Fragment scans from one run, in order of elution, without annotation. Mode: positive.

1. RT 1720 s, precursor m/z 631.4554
(629.4304, 22)
(628.4959, 23)
(623.4355, 21)
(622.9343, 35)
(615.4445, 19)
(523.4247, 33)
(414.3712, 20)
(413.3703, 31)
(401.2455, 18)
(397.2382, 47)
(396.3653, 20)
(355.2062, 18)
(353.2180, 60)
(349.7746, 35)
(330.3083, 20)
(329.3045, 100)
(328.2569, 18)
(327.7614, 45)
(327.1996, 22)
(309.1917, 43)
(295.6925, 17)
(285.2785, 77)
(275.2212, 25)
(265.1658, 29)
(177.1074, 19)
(133.0846, 94)
(117.0950, 20)
(97.1002, 17)

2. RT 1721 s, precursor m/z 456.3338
(454.4391, 100)
(453.4134, 4)
(441.3178, 5)
(441.2433, 3)
(423.3152, 4)
(419.3627, 5)
(401.2481, 8)
(395.3436, 7)
(384.3542, 4)
(377.2696, 4)
(370.3591, 4)
(353.2558, 5)
(315.1698, 6)
(313.1622, 8)
(298.2487, 4)
(291.2312, 19)
(291.1039, 4)
(289.0955, 4)
(288.1344, 4)
(286.2494, 3)
(284.2386, 5)
(271.1517, 7)
(121.0579, 5)
(119.0881, 6)
(107.0843, 5)
(105.0705, 4)
(88.0411, 4)
(87.0383, 6)

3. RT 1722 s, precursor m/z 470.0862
(468.4557, 87)
(468.3308, 9)
(468.1121, 4)
(467.4425, 13)
(467.2981, 7)
(451.3660, 3)
(417.1789, 100)
(416.3206, 3)
(415.3196, 4)
(342.3223, 4)
(309.2629, 3)
(303.1011, 26)
(302.1144, 3)
(301.1390, 4)
(298.2494, 4)
(290.1379, 6)
(289.1278, 10)
(288.1253, 7)
(275.1237, 5)
(263.1212, 9)
(256.2348, 10)
(255.2199, 4)
(109.0928, 4)
(105.0699, 5)

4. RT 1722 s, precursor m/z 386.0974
(384.3615, 48)
(384.2569, 36)
(372.2354, 20)
(371.2366, 68)
(370.2311, 57)
(369.2327, 100)
(368.2177, 17)
(358.2238, 28)
(357.2303, 42)
(356.2086, 26)
(355.2060, 57)
(354.2119, 19)
(349.3051, 32)
(342.2724, 23)
(342.2119, 20)
(340.1826, 13)
(332.2982, 15)
(326.0867, 13)
(314.1862, 15)
(313.1754, 24)
(286.1198, 15)
(156.1399, 62)
(128.1393, 13)
(126.0544, 23)
(110.0565, 52)
(105.0672, 21)
(104.0524, 15)
(100.0781, 19)

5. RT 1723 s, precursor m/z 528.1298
(344.1300, 5)
(343.1284, 23)
(305.0951, 10)
(304.1014, 20)
(303.0987, 100)
(136.1104, 5)
(112.0749, 4)

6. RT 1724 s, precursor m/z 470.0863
(468.4573, 100)
(468.2902, 13)
(468.1699, 7)
(467.4385, 21)
(467.2968, 11)
(451.3181, 4)
(434.3198, 4)
(423.2391, 5)
(417.1775, 61)
(415.3299, 4)
(409.3325, 5)
(401.1511, 6)
(395.2069, 4)
(359.2104, 7)
(345.1293, 3)
(342.3173, 4)
(311.2484, 4)
(304.0961, 4)
(303.1396, 7)
(299.2563, 6)
(289.1260, 7)
(286.1010, 4)
(284.2659, 3)
(273.1159, 5)
(263.1068, 3)
(257.2357, 5)
(256.2406, 5)
(105.0664, 7)

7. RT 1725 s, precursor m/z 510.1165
(508.5123, 100)
(508.3425, 17)
(507.4703, 25)
(507.3259, 16)
(495.3812, 7)
(491.2993, 7)
(455.2111, 7)
(454.1754, 10)
(453.1767, 32)
(451.1982, 6)
(384.2158, 7)
(374.2891, 6)
(369.2068, 11)
(351.1284, 9)
(343.1388, 7)
(335.2107, 9)
(327.2052, 12)
(314.1412, 9)
(313.1283, 30)
(299.2583, 8)
(298.1667, 6)
(289.1303, 15)
(286.1255, 7)
(263.1197, 7)
(255.2362, 20)
(118.0665, 7)
(116.0476, 10)
(105.0653, 6)

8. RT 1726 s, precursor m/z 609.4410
(607.3555, 33)
(601.4102, 19)
(591.3582, 20)
(576.4472, 44)
(575.4500, 100)
(552.2180, 18)
(518.3107, 22)
(503.3078, 25)
(502.8160, 20)
(494.2892, 29)
(451.3279, 17)
(421.2328, 18)
(398.2310, 16)
(397.2455, 44)
(377.2104, 19)
(355.2253, 18)
(353.2148, 61)
(330.3049, 20)
(329.3105, 65)
(328.2101, 25)
(327.7597, 43)
(327.2022, 71)
(309.1883, 69)
(285.2808, 64)
(283.1730, 17)
(265.1702, 29)
(133.0857, 74)
(117.0892, 23)

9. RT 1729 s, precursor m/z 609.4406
(601.4297, 15)
(600.9141, 16)
(591.3483, 17)
(575.4482, 37)
(547.3452, 14)
(503.3152, 18)
(485.2896, 15)
(443.2934, 16)
(441.2673, 20)
(397.2487, 34)
(377.2094, 17)
(371.2313, 19)
(353.2161, 48)
(330.3078, 28)
(329.3068, 75)
(328.2607, 19)
(327.7578, 23)
(327.2003, 48)
(309.1891, 40)
(306.2468, 14)
(305.7480, 20)
(286.2753, 23)
(285.2738, 100)
(283.1775, 28)
(272.2029, 18)
(265.1638, 36)
(133.0841, 98)
(117.0924, 21)

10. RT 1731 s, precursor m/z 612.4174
(610.4797, 48)
(609.3754, 22)
(575.4496, 24)
(529.3057, 17)
(518.3209, 25)
(503.3052, 41)
(443.2946, 19)
(441.2722, 33)
(416.2549, 19)
(415.2544, 37)
(397.2336, 22)
(385.2603, 21)
(371.2285, 17)
(353.2101, 29)
(333.1880, 31)
(330.2975, 41)
(329.3009, 91)
(327.2044, 42)
(310.1934, 20)
(309.1846, 49)
(286.2783, 18)
(285.2782, 74)
(283.1697, 21)
(272.1961, 57)
(265.1674, 41)
(133.0868, 100)
(117.0888, 38)
(109.1002, 18)

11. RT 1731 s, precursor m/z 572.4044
(572.4039, 71)
(570.4696, 52)
(570.3027, 33)
(555.4229, 19)
(554.4283, 39)
(553.4299, 100)
(519.2798, 25)
(517.2529, 16)
(515.2468, 15)
(514.2564, 17)
(481.3403, 14)
(447.2791, 13)
(443.2323, 15)
(442.2724, 12)
(432.2179, 13)
(405.2108, 13)
(397.2562, 13)
(377.1729, 18)
(372.2366, 40)
(371.2274, 77)
(355.1869, 25)
(327.1991, 14)
(309.1804, 14)
(303.1316, 13)
(291.2092, 23)
(279.1339, 86)
(265.1691, 13)
(117.0921, 20)

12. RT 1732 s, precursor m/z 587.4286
(585.5135, 30)
(585.3326, 61)
(571.4216, 77)
(564.3497, 26)
(532.2960, 35)
(531.2698, 52)
(503.2974, 24)
(485.2851, 26)
(472.7923, 31)
(455.3240, 31)
(397.2368, 48)
(377.2104, 27)
(353.2247, 59)
(349.2699, 34)
(335.2648, 26)
(329.3055, 88)
(327.1984, 31)
(311.1764, 74)
(309.1939, 55)
(305.2424, 26)
(305.1603, 28)
(291.2289, 60)
(291.1530, 32)
(285.2751, 100)
(283.2646, 92)
(265.1654, 39)
(133.0849, 71)
(105.0661, 25)

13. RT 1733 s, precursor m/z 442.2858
(442.2863, 100)
(440.4225, 12)
(440.2791, 1)
(386.2209, 6)
(385.2218, 10)
(369.1951, 1)
(360.2044, 3)
(342.1949, 2)
(334.1932, 1)
(333.1938, 2)
(332.1483, 2)
(326.3045, 1)
(315.1762, 2)
(302.1662, 1)
(301.1649, 5)
(300.1630, 18)
(292.1650, 2)
(291.2339, 2)
(286.1406, 3)
(285.1383, 7)
(282.1903, 2)
(264.1795, 2)
(259.1216, 2)
(258.1117, 2)
(132.0815, 1)
(118.0641, 3)
(117.0549, 1)
(106.0640, 1)

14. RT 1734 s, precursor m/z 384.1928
(382.3467, 100)
(367.3410, 19)
(367.2231, 14)
(366.3151, 15)
(365.3173, 85)
(364.3512, 13)
(356.2128, 15)
(352.2570, 18)
(349.3061, 62)
(346.3109, 12)
(340.2917, 20)
(331.2943, 26)
(329.1621, 14)
(323.2218, 14)
(322.3747, 13)
(321.1520, 12)
(309.2568, 13)
(307.2221, 12)
(291.2721, 34)
(288.1262, 13)
(277.2174, 13)
(273.0708, 12)
(272.0595, 46)
(262.1539, 14)
(133.1028, 16)
(113.0151, 12)
(109.1023, 12)
(108.0485, 29)

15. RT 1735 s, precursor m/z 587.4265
(587.4218, 15)
(585.4036, 14)
(573.3516, 14)
(571.3926, 14)
(547.3329, 25)
(532.2823, 13)
(531.2808, 37)
(503.3050, 13)
(479.3958, 13)
(472.2845, 20)
(441.2737, 16)
(435.3613, 16)
(427.2994, 26)
(397.2417, 28)
(391.3347, 16)
(371.2313, 14)
(353.2167, 47)
(330.3037, 22)
(329.3008, 81)
(327.7590, 15)
(309.1949, 46)
(297.2348, 21)
(285.2784, 98)
(283.1687, 23)
(275.2214, 18)
(265.1579, 29)
(133.0842, 100)
(117.0922, 14)

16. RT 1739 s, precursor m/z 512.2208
(510.5137, 19)
(510.2074, 8)
(509.4853, 4)
(496.1776, 7)
(345.2277, 13)
(343.2162, 14)
(332.2205, 5)
(331.2120, 20)
(329.1986, 6)
(316.1826, 4)
(315.1852, 11)
(293.2106, 4)
(175.1307, 10)
(174.1292, 100)
(159.1053, 11)
(146.0925, 8)
(145.0875, 13)
(144.0813, 18)
(133.0872, 8)
(132.0787, 99)
(131.0750, 11)
(130.0627, 6)
(119.0735, 5)
(118.0636, 56)
(117.0587, 10)
(106.0620, 14)
(105.0788, 4)
(91.0465, 4)

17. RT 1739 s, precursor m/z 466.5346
(466.5334, 100)
(464.4241, 8)
(411.1640, 1)
(410.1599, 3)
(409.1584, 8)
(351.1187, 2)
(304.1476, 1)
(303.1472, 3)
(289.1299, 1)
(270.3099, 1)

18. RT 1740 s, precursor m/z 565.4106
(563.3585, 27)
(562.5717, 33)
(550.3182, 22)
(549.3047, 33)
(548.3262, 51)
(547.3365, 51)
(535.2844, 36)
(534.2849, 43)
(397.2349, 26)
(362.2354, 22)
(361.2224, 67)
(359.2064, 32)
(357.1436, 43)
(353.2222, 40)
(345.2032, 20)
(329.3079, 59)
(327.2045, 20)
(312.3287, 44)
(311.1981, 19)
(309.1897, 59)
(298.3462, 34)
(289.1375, 21)
(286.2747, 20)
(285.2798, 55)
(283.1759, 19)
(265.1594, 26)
(133.0848, 100)
(117.0836, 24)

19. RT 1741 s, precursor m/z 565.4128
(563.5649, 17)
(562.5456, 12)
(549.3167, 19)
(548.3409, 17)
(547.3380, 28)
(508.1596, 17)
(459.2589, 11)
(450.2652, 15)
(441.2654, 14)
(398.2370, 10)
(397.2422, 25)
(385.2236, 11)
(361.2336, 36)
(357.1416, 15)
(353.2179, 22)
(329.3019, 50)
(327.1987, 15)
(319.1827, 15)
(312.3256, 26)
(309.1876, 35)
(303.1508, 11)
(298.3428, 17)
(286.2746, 11)
(285.2766, 44)
(283.1786, 19)
(265.1625, 23)
(133.0834, 100)
(117.0888, 30)

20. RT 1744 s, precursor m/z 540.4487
(538.5851, 28)
(538.2946, 6)
(537.5745, 13)
(524.4163, 7)
(523.4241, 9)
(389.3182, 5)
(377.2032, 5)
(346.2471, 4)
(332.2823, 4)
(331.2176, 100)
(330.1978, 3)
(329.2009, 4)
(327.1954, 5)
(315.1875, 5)
(301.1622, 5)
(291.2654, 3)
(285.2750, 4)
(274.2473, 8)
(273.2427, 37)
(174.1326, 3)
(141.1624, 4)
(132.0807, 10)
(118.0775, 3)
(117.0933, 5)

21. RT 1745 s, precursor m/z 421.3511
(419.7185, 25)
(419.3149, 45)
(419.2217, 73)
(417.3708, 26)
(408.2154, 23)
(405.3442, 59)
(403.3221, 27)
(386.2242, 27)
(385.2885, 37)
(381.2130, 50)
(378.2793, 38)
(375.2637, 37)
(364.2533, 24)
(362.2497, 22)
(361.2300, 100)
(348.2574, 39)
(329.1594, 31)
(310.1127, 28)
(306.2258, 29)
(295.2043, 32)
(277.1505, 22)
(268.1794, 22)
(260.1546, 30)
(132.0739, 30)
(130.1517, 31)
(129.0274, 33)
(117.0552, 34)
(109.0992, 49)

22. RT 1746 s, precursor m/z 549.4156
(547.4880, 41)
(547.2087, 22)
(546.4347, 28)
(535.3246, 18)
(534.3172, 18)
(531.2707, 18)
(465.3450, 23)
(425.2997, 21)
(407.3089, 21)
(393.1748, 17)
(378.2141, 26)
(377.2039, 100)
(362.2150, 17)
(361.2300, 38)
(349.2668, 27)
(347.1616, 26)
(345.2175, 34)
(332.2182, 20)
(331.2058, 46)
(329.2420, 16)
(321.1450, 21)
(306.1212, 16)
(291.2077, 33)
(273.1305, 18)
(271.2150, 16)
(119.0821, 69)
(117.0899, 27)
(115.0730, 25)

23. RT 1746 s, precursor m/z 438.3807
(436.3984, 31)
(422.3524, 24)
(421.3506, 100)
(383.1071, 5)
(381.1073, 6)
(377.3314, 5)
(363.2008, 5)
(357.1433, 7)
(334.1117, 10)
(333.1060, 59)
(319.0755, 4)
(317.2007, 4)
(315.2891, 6)
(303.1448, 15)
(302.1409, 61)
(301.1282, 8)
(300.1251, 33)
(299.1148, 10)
(288.1209, 10)
(287.1161, 10)
(274.1475, 17)
(271.2657, 9)
(271.1232, 5)
(259.1346, 4)
(256.2061, 4)
(133.0827, 15)
(105.0732, 4)
(101.0643, 4)

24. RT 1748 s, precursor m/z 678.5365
(676.4995, 7)
(662.5193, 3)
(661.5118, 9)
(660.5169, 17)
(659.4626, 4)
(643.5057, 5)
(642.5153, 9)
(624.4880, 5)
(538.4988, 4)
(537.4894, 8)
(509.4565, 10)
(337.2515, 4)
(335.1583, 4)
(288.2451, 4)
(271.2456, 20)
(270.2411, 100)

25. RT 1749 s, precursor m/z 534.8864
(533.3586, 49)
(532.4822, 100)
(517.3590, 16)
(476.2348, 19)
(466.4419, 13)
(458.2689, 14)
(452.4130, 13)
(433.2439, 17)
(432.2540, 26)
(431.2481, 63)
(406.2640, 10)
(405.2263, 14)
(403.1991, 20)
(387.1935, 23)
(372.2228, 11)
(369.2143, 17)
(357.1404, 23)
(327.1939, 11)
(325.1900, 42)
(305.1117, 33)
(291.2122, 11)
(283.1647, 13)
(281.1625, 55)
(270.2994, 10)
(132.0839, 18)
(123.1039, 10)
(119.0815, 18)
(87.0405, 18)

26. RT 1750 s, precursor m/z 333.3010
(331.2176, 100)
(322.2066, 14)
(318.0997, 22)
(317.1889, 22)
(314.1867, 19)
(313.2582, 17)
(306.1267, 15)
(305.1270, 20)
(303.1977, 12)
(302.2612, 16)
(296.2462, 14)
(296.1385, 17)
(276.1548, 12)
(274.1473, 13)
(272.1423, 21)
(249.0456, 12)
(248.1375, 16)
(148.0395, 15)
(142.0780, 14)
(131.0887, 16)
(117.0677, 17)
(115.0745, 22)
(109.0968, 17)
(108.0361, 12)
(107.0793, 33)
(106.0789, 13)
(95.0778, 18)
(91.0513, 28)

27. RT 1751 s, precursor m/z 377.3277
(375.2703, 56)
(374.2942, 10)
(362.2035, 12)
(361.2390, 35)
(360.2607, 10)
(359.2161, 14)
(347.2635, 14)
(346.2290, 17)
(333.2209, 17)
(332.2188, 18)
(331.2151, 100)
(323.1663, 9)
(321.1734, 11)
(319.1740, 20)
(315.1948, 20)
(304.1674, 12)
(299.2304, 11)
(295.1437, 10)
(290.1714, 19)
(289.1422, 16)
(274.1410, 14)
(267.1931, 12)
(264.1709, 11)
(262.1430, 20)
(133.0775, 9)
(130.1597, 9)
(109.0988, 9)
(93.0672, 11)

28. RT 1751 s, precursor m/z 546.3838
(544.4789, 16)
(543.5775, 6)
(529.3798, 6)
(528.3942, 7)
(527.3936, 6)
(490.2538, 6)
(418.2078, 7)
(397.2398, 9)
(379.2080, 6)
(378.2069, 10)
(377.2017, 47)
(375.1936, 11)
(357.1644, 6)
(353.2114, 9)
(348.2913, 11)
(347.1586, 10)
(332.2147, 37)
(331.2162, 100)
(329.2869, 16)
(311.1896, 7)
(309.2006, 8)
(305.2491, 8)
(291.2091, 8)
(285.2764, 14)
(283.1730, 6)
(133.0847, 25)
(119.0819, 13)
(117.0871, 14)

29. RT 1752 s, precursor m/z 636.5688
(636.5686, 100)
(634.4178, 3)
(633.4362, 2)
(619.4257, 3)
(617.4260, 2)
(616.4626, 3)
(580.2358, 4)
(579.2386, 3)
(578.3086, 2)
(523.4627, 4)
(495.4109, 3)
(448.2256, 2)
(447.2077, 3)
(418.3001, 2)
(415.2405, 2)
(401.2144, 2)
(386.2213, 2)
(382.3398, 3)
(381.3379, 17)
(380.3314, 39)
(363.2437, 2)
(361.2110, 2)
(321.1724, 2)
(306.2640, 2)
(289.1761, 2)
(133.0836, 2)
(107.0835, 3)
(98.0925, 3)

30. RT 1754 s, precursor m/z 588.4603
(586.3660, 12)
(585.4346, 12)
(573.3864, 8)
(572.4090, 12)
(571.4147, 71)
(570.4203, 8)
(556.3632, 11)
(495.3679, 10)
(441.3276, 12)
(438.3253, 15)
(437.3257, 49)
(427.2998, 8)
(369.2276, 15)
(332.2577, 13)
(331.2635, 40)
(317.1326, 8)
(312.1850, 20)
(311.1859, 100)
(305.2584, 9)
(303.1468, 10)
(293.1717, 33)
(292.2349, 24)
(291.2314, 94)
(287.2216, 11)
(133.0862, 10)
(121.0644, 15)
(105.0675, 9)
(95.0806, 10)

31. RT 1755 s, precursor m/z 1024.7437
(1024.7318, 100)
(1019.3901, 1)
(1008.7115, 4)
(1007.9785, 1)
(1007.7148, 4)
(873.5271, 1)
(682.4706, 1)
(674.3658, 1)
(672.3730, 1)
(670.2840, 1)
(611.4254, 1)
(609.3553, 1)
(599.2020, 1)
(573.3506, 1)
(556.3198, 1)
(550.3065, 1)
(403.3075, 1)
(363.2369, 1)
(357.1510, 1)
(355.1430, 1)
(353.2009, 1)
(320.7460, 1)
(285.2734, 1)
(259.1194, 1)
(134.0810, 1)
(133.0844, 4)
(117.0922, 3)
(111.1114, 1)

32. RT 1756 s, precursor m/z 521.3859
(519.4773, 14)
(519.3123, 16)
(518.4705, 9)
(504.3275, 9)
(503.3054, 36)
(459.2771, 15)
(441.2628, 17)
(415.2517, 14)
(406.2433, 15)
(397.2411, 21)
(391.3399, 8)
(354.2240, 9)
(353.2204, 35)
(330.2999, 9)
(329.3045, 32)
(327.1990, 14)
(309.1929, 39)
(305.1705, 11)
(288.0793, 18)
(285.2780, 44)
(283.1683, 20)
(270.0692, 8)
(265.1647, 23)
(177.1162, 10)
(134.0888, 15)
(133.0843, 100)
(117.0939, 11)
(111.1145, 10)

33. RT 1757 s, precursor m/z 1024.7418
(1024.7300, 100)
(1008.6992, 2)
(1007.7115, 4)
(716.4678, 1)
(715.6088, 1)
(714.4903, 1)
(683.5854, 1)
(577.5248, 1)
(573.3806, 1)
(551.3597, 1)
(544.2363, 1)
(529.3262, 1)
(478.2081, 1)
(424.3118, 1)
(407.3562, 1)
(398.2002, 1)
(394.1801, 1)
(357.1439, 1)
(347.2238, 1)
(333.0903, 1)
(285.2812, 1)
(270.0342, 1)
(133.0842, 5)
(131.0652, 1)
(118.0890, 1)
(117.0886, 2)
(113.0576, 1)
(109.0566, 1)

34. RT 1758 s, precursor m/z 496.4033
(494.4708, 100)
(494.3378, 13)
(493.4579, 14)
(479.3753, 10)
(466.2589, 6)
(465.2642, 8)
(451.3542, 20)
(438.1826, 13)
(437.1860, 5)
(403.2669, 7)
(365.1140, 17)
(364.2959, 6)
(354.3110, 5)
(335.2515, 6)
(334.2522, 6)
(325.0865, 10)
(308.1699, 11)
(306.1784, 11)
(305.1622, 13)
(290.1693, 7)
(288.2614, 8)
(287.2572, 52)
(284.1726, 10)
(283.1718, 21)
(272.1376, 6)
(158.0947, 9)
(141.1610, 5)
(134.0976, 11)

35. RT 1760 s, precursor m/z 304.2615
(304.2596, 100)
(302.2802, 12)
(302.1820, 11)
(289.1816, 8)
(288.1783, 34)
(286.1819, 13)
(275.1355, 12)
(273.1412, 11)
(272.1308, 7)
(272.0643, 10)
(267.1782, 7)
(265.2932, 5)
(260.1508, 13)
(259.7654, 4)
(258.1593, 10)
(231.2032, 10)
(146.0183, 7)
(120.0700, 15)
(118.0638, 10)
(116.0118, 8)
(106.0571, 7)
(93.0593, 14)
(44.9967, 2)

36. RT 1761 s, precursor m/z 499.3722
(497.4819, 60)
(497.2558, 56)
(496.4805, 46)
(484.3874, 15)
(466.2660, 17)
(465.2490, 33)
(459.2785, 26)
(444.2119, 20)
(441.2715, 13)
(371.2314, 33)
(365.1072, 33)
(359.2107, 20)
(353.2137, 22)
(329.3088, 46)
(327.2043, 21)
(325.0780, 44)
(309.1887, 42)
(305.2545, 15)
(291.2386, 19)
(287.2518, 20)
(285.2701, 33)
(283.1813, 19)
(265.1587, 18)
(134.0924, 16)
(133.0841, 100)
(117.0889, 22)
(109.0932, 17)
(89.0561, 15)

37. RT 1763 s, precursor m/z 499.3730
(497.4798, 30)
(497.2502, 29)
(496.4863, 27)
(485.2986, 14)
(460.2874, 9)
(459.2693, 25)
(442.2467, 8)
(441.2574, 8)
(415.2482, 9)
(397.2471, 11)
(391.3338, 9)
(377.2135, 15)
(371.2263, 15)
(354.2225, 7)
(353.2258, 17)
(329.3030, 20)
(327.1975, 20)
(309.1870, 27)
(291.2195, 10)
(288.2596, 7)
(287.2528, 9)
(286.2730, 15)
(285.2786, 17)
(283.1702, 19)
(177.1090, 9)
(133.0858, 100)
(131.0896, 9)
(117.0848, 22)

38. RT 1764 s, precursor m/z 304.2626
(302.1931, 100)
(292.3596, 6)
(287.9179, 14)
(284.2159, 17)
(283.0106, 12)
(278.1251, 25)
(276.1619, 28)
(274.1565, 29)
(264.0568, 36)
(260.1348, 36)
(259.2160, 34)
(259.1438, 14)
(258.1143, 33)
(254.1916, 29)
(251.1413, 12)
(247.1569, 16)
(156.1325, 25)
(133.0580, 23)
(124.0704, 27)
(111.1131, 25)
(107.0796, 25)
(106.0675, 31)
(105.0712, 66)
(97.0057, 28)
(91.0493, 34)

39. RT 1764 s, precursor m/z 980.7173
(980.7135, 100)
(965.6669, 6)
(964.6741, 13)
(963.6667, 9)
(922.6882, 2)
(878.0861, 2)
(789.4039, 2)
(767.4494, 2)
(574.3818, 2)
(493.4496, 2)
(441.2561, 2)
(440.2698, 2)
(426.7235, 2)
(357.1721, 2)
(355.1419, 2)
(353.2106, 2)
(333.2234, 2)
(329.2955, 2)
(311.2796, 3)
(309.1884, 2)
(304.2538, 2)
(283.2608, 10)
(283.0958, 2)
(270.2467, 2)
(255.2257, 2)
(133.0851, 5)
(117.0873, 4)
(97.1054, 2)

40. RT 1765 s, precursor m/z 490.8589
(488.4198, 50)
(475.3628, 12)
(474.2483, 11)
(444.3720, 11)
(437.1796, 100)
(435.1924, 21)
(428.2689, 11)
(389.2264, 13)
(358.1677, 15)
(357.1520, 28)
(354.2972, 11)
(326.1992, 17)
(325.1964, 48)
(310.2524, 11)
(304.2502, 12)
(303.1616, 14)
(289.1330, 22)
(288.1288, 15)
(284.1667, 15)
(283.1542, 17)
(281.1660, 61)
(263.0858, 13)
(261.0914, 13)
(125.0134, 15)
(120.0835, 13)
(119.0833, 13)
(105.0652, 36)
(91.0503, 22)

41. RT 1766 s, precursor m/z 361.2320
(361.2357, 100)
(359.2314, 13)
(346.2004, 5)
(345.1937, 5)
(343.2219, 3)
(331.1406, 7)
(329.1710, 3)
(317.1942, 2)
(306.2731, 2)
(306.1500, 3)
(305.1590, 17)
(304.1570, 13)
(303.1487, 33)
(290.1401, 5)
(289.1269, 9)
(288.1346, 5)
(282.2517, 2)
(281.2382, 2)
(275.1367, 2)
(270.1324, 2)
(261.1349, 4)
(260.1317, 9)
(259.1265, 3)
(158.0907, 12)
(133.0906, 2)
(132.0774, 3)
(117.0558, 3)
(116.0527, 4)

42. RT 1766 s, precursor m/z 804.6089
(804.6121, 100)
(788.6025, 8)
(721.4785, 5)
(672.2550, 6)
(651.0839, 4)
(593.3622, 6)
(592.3563, 26)
(591.3585, 52)
(524.3325, 6)
(445.3459, 5)
(425.2329, 5)
(410.2199, 4)
(401.2251, 4)
(393.2181, 5)
(386.2415, 4)
(382.2620, 6)
(369.3732, 4)
(363.2296, 5)
(361.2212, 5)
(357.1559, 8)
(341.3513, 5)
(294.2159, 4)
(291.1923, 7)
(265.1658, 7)
(133.0829, 7)
(121.0955, 4)
(111.1117, 4)
(108.0794, 4)

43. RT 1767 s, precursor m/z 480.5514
(480.5469, 100)
(478.4385, 10)
(462.3089, 1)
(461.3151, 1)
(449.1635, 1)
(447.3590, 1)
(443.3510, 1)
(441.1215, 1)
(435.2289, 1)
(419.3510, 1)
(410.3629, 1)
(402.1687, 1)
(387.2375, 1)
(386.2242, 1)
(380.2176, 1)
(378.2043, 1)
(355.2009, 1)
(340.3026, 1)
(316.1833, 1)
(300.2675, 1)
(283.1710, 1)
(280.1917, 1)
(270.3130, 2)
(268.2068, 1)
(256.3016, 1)
(133.0835, 2)
(113.0680, 1)
(107.0860, 1)

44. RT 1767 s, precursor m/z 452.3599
(450.4022, 100)
(436.2897, 7)
(435.3802, 14)
(419.3433, 10)
(418.3349, 11)
(417.3234, 9)
(411.2820, 5)
(408.3329, 18)
(407.3371, 72)
(400.3548, 5)
(399.3351, 7)
(397.1377, 5)
(394.1408, 7)
(386.0635, 5)
(363.3186, 7)
(361.2381, 6)
(345.2100, 6)
(340.1534, 5)
(326.2778, 6)
(302.2686, 9)
(299.3006, 9)
(298.2621, 6)
(282.2776, 33)
(268.2158, 6)
(123.1105, 6)
(121.0982, 9)
(105.0789, 7)
(103.0542, 6)

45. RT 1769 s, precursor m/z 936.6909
(923.6588, 50)
(922.4660, 25)
(921.6483, 100)
(920.6476, 73)
(785.4725, 28)
(767.4885, 27)
(723.4398, 23)
(627.3481, 27)
(575.3461, 30)
(531.7371, 24)
(529.3623, 23)
(502.3437, 24)
(497.2798, 30)
(494.2408, 24)
(483.3403, 25)
(466.2987, 25)
(438.2995, 23)
(437.1475, 25)
(398.3368, 45)
(396.3189, 28)
(379.0525, 23)
(377.2142, 25)
(376.3166, 27)
(353.2181, 40)
(347.2514, 42)
(326.3149, 23)
(296.2248, 33)
(133.0887, 65)

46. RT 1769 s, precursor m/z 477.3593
(475.3922, 87)
(459.2764, 47)
(443.2279, 8)
(441.3122, 21)
(422.1122, 8)
(420.2040, 7)
(415.2542, 21)
(397.2424, 11)
(385.2196, 11)
(371.2306, 10)
(362.2201, 21)
(353.2076, 20)
(329.3064, 17)
(327.2060, 12)
(313.2718, 14)
(311.2177, 10)
(309.1919, 20)
(285.2714, 29)
(283.1670, 16)
(267.2695, 10)
(266.1590, 9)
(265.1588, 11)
(177.1112, 8)
(133.0845, 100)
(131.0707, 7)
(117.0849, 10)
(107.0786, 7)
(97.0988, 11)

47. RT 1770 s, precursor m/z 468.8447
(467.2736, 17)
(466.4373, 100)
(453.3305, 15)
(451.3711, 12)
(438.4020, 8)
(422.3679, 7)
(415.1920, 11)
(371.2274, 10)
(369.3480, 8)
(357.1476, 8)
(342.3206, 7)
(339.2018, 7)
(337.1767, 7)
(327.2826, 8)
(326.2954, 7)
(318.1961, 6)
(317.1968, 9)
(312.2753, 7)
(298.2689, 9)
(289.1284, 10)
(287.1488, 8)
(283.1707, 7)
(144.1052, 9)
(129.0716, 7)
(119.0885, 7)
(117.0836, 10)
(105.0682, 13)
(95.0779, 12)

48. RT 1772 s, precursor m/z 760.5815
(760.5732, 100)
(758.5618, 9)
(757.5350, 2)
(757.4082, 3)
(744.5463, 3)
(743.5532, 4)
(705.5550, 2)
(549.3453, 3)
(548.3290, 14)
(547.3310, 52)
(438.3160, 2)
(437.3185, 3)
(425.2133, 2)
(423.2793, 2)
(415.2519, 2)
(409.3120, 2)
(401.2620, 2)
(398.1768, 2)
(386.2560, 2)
(371.2248, 3)
(371.0912, 2)
(355.1575, 2)
(347.2399, 2)
(319.1734, 2)
(311.2884, 2)
(309.1959, 3)
(117.0918, 2)
(109.0996, 2)

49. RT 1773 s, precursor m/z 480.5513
(480.5479, 100)
(478.4460, 10)
(465.3662, 1)
(461.3044, 1)
(426.1934, 3)
(425.3226, 1)
(425.1838, 11)
(422.1339, 1)
(409.1480, 1)
(354.2100, 1)
(353.2064, 1)
(349.2060, 1)
(305.1653, 2)
(296.2303, 1)
(289.1313, 2)
(284.3330, 1)
(283.1702, 1)
(275.1174, 4)
(274.1051, 1)
(270.3122, 1)
(268.2661, 1)
(262.1183, 1)
(256.2978, 1)
(132.0773, 1)
(131.0735, 1)
(121.0278, 1)
(105.0637, 1)
(95.0793, 1)

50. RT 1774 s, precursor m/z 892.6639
(878.6395, 49)
(877.6351, 100)
(870.7341, 27)
(829.3989, 29)
(733.3867, 49)
(728.3313, 35)
(683.5103, 28)
(619.5023, 28)
(544.2051, 33)
(542.3909, 29)
(514.2001, 31)
(512.2076, 35)
(504.5367, 27)
(502.0764, 27)
(499.2406, 34)
(498.1728, 89)
(497.1919, 37)
(496.2817, 30)
(496.1852, 36)
(425.1980, 30)
(413.1223, 27)
(358.1420, 28)
(347.2578, 33)
(305.1591, 34)
(270.2724, 29)
(270.1933, 26)
(131.0784, 36)
(117.0974, 30)

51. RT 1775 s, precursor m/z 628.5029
(626.3552, 18)
(625.3821, 5)
(615.4437, 4)
(573.2915, 7)
(572.3101, 5)
(571.2569, 4)
(570.3002, 7)
(466.3488, 5)
(459.2462, 4)
(455.2619, 4)
(439.1905, 7)
(438.1895, 4)
(421.2873, 4)
(416.2543, 33)
(415.2530, 100)
(395.3297, 7)
(391.1829, 5)
(377.2067, 7)
(371.2220, 6)
(355.2180, 9)
(349.2485, 10)
(343.1464, 4)
(335.2560, 7)
(327.1996, 4)
(313.2748, 5)
(283.1821, 7)
(279.1338, 9)
(270.2664, 5)

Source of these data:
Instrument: micrOTOF-Q II
Preparation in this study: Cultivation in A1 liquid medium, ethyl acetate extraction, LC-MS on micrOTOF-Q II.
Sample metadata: material: bacterial culture extract; run type: medium control; medium: A1 liquid medium; extract: ethyl acetate; method: micrOTOF-Q II
Dataset: Marine Bacteria from Sao / Brazil
Accession: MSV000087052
